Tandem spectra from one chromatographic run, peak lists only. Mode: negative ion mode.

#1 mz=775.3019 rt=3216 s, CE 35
731.258  100

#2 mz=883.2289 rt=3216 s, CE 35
290.994  25
325.230  12
675.034  6
708.024  4
838.629  14
839.239  100

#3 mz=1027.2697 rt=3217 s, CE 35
469.232  21
538.433  8
545.236  26
701.367  21
719.445  19
761.316  12
777.816  8
863.232  12
983.158  100
1009.451  10

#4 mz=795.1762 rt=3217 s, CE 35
619.515  10
651.501  12
693.592  5
731.294  6
732.343  6
751.024  100
762.077  5
765.376  6
776.175  15
777.090  14

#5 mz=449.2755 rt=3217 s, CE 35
269.259  7
270.183  9
287.245  65
288.203  100
431.352  14
432.286  75

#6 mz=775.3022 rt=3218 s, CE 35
731.299  100

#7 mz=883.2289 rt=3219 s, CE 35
291.203  18
325.165  9
675.089  5
839.074  100

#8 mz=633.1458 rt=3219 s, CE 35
469.235  14
570.116  10
572.322  20
573.216  25
585.805  12
586.443  22
589.101  100
596.329  12
614.238  88
615.363  51

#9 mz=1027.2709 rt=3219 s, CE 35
469.174  36
545.180  11
563.204  10
615.200  10
701.295  11
718.965  16
761.112  11
941.348  15
983.170  100
1009.220  13

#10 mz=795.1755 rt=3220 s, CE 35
516.973  9
619.373  11
651.364  16
693.309  11
749.481  13
750.606  63
751.256  100
762.365  10
772.967  13
776.801  9

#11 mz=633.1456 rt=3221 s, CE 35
469.222  6
571.301  6
572.240  8
573.274  15
586.335  11
588.632  23
589.250  100
596.330  8
614.204  32
615.264  33

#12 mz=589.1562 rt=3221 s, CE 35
253.066  100
295.133  19
457.077  5
547.016  13

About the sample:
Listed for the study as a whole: Petroselinum crispum, blank sample
Acquired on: LTQ-FT (Thermo Fisher Scientific)
This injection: organism: Petroselinum crispum; cultivar: Paramount; tissue: shoot; treatment: greenhouse grown
Data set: LC-MS analysis of parsley
